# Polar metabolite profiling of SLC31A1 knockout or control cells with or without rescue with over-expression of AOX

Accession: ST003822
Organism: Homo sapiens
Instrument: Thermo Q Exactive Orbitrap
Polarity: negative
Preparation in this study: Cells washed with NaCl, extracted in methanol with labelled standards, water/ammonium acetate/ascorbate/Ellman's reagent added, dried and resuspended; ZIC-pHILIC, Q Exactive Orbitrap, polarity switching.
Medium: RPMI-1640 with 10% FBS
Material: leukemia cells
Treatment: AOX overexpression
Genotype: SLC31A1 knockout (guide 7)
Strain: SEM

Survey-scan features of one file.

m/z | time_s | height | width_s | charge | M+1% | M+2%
315.902 | 1069 | 1.5e5 | 7 | - | - | -
394.853 | 1069 | 1.5e5 | 3 | - | - | -
268.974 | 1069 | 1.2e5 | 15 | - | - | -
204.990 | 1069 | 1.1e5 | 7 | - | - | -
832.746 | 1069 | 9.8e4 | 7 | - | - | -
560.318 | 1070 | 4.6e5 | 20 | - | - | -
692.786 | 1070 | 2.2e5 | 22 | - | - | -
334.855 | 1070 | 2.2e5 | 28 | - | - | -
571.822 | 1070 | 1.7e5 | 19 | - | - | -
187.956 | 1071 | 1.7e6 | 31 | - | - | -
190.955 | 1071 | 1.2e6 | 28 | - | - | -
343.897 | 1071 | 5.8e5 | 25 | - | - | -
246.898 | 1071 | 4.7e5 | 23 | - | - | -
588.837 | 1071 | 4.3e5 | 23 | - | - | -
505.849 | 1071 | 4.1e5 | 22 | - | - | -
772.251 | 1071 | 3.8e5 | 19 | - | - | -
633.798 | 1071 | 3.5e5 | 17 | - | - | -
706.785 | 1071 | 3.1e5 | 12 | - | - | -
122.972 | 1071 | 2.2e5 | 22 | - | - | -
865.730 | 1071 | 2.1e5 | 7 | - | - | -
176.028 | 1071 | 1.6e5 | 10 | - | - | -
199.955 | 1071 | 1.4e5 | 9 | - | - | -
377.910 | 1071 | 1.4e5 | 22 | - | - | -
574.822 | 1071 | 1.4e5 | 22 | - | - | -
76.200 | 1071 | 1.3e5 | 9 | - | - | -
684.113 | 1071 | 1.2e5 | 7 | - | - | -
417.903 | 1071 | 1.2e5 | 17 | - | - | -
100.219 | 1071 | 1.0e5 | 20 | - | - | -
102.990 | 1071 | 9.4e4 | 15 | - | - | -
228.909 | 1072 | 2.0e5 | 29 | - | - | -
228.956 | 1072 | 1.8e5 | 28 | - | - | -
294.932 | 1072 | 1.1e5 | 28 | - | - | -
295.907 | 1072 | 1.5e6 | 28 | - | - | -
758.760 | 1072 | 1.3e6 | 22 | 1 | 30 | 17
163.964 | 1072 | 1.2e6 | 32 | - | - | -
277.925 | 1072 | 1.0e6 | 28 | - | - | -
171.961 | 1072 | 8.1e5 | 29 | - | - | -
864.725 | 1072 | 7.8e5 | 22 | - | - | -
719.768 | 1072 | 6.5e5 | 19 | - | - | -
402.885 | 1072 | 5.0e5 | 25 | - | - | -
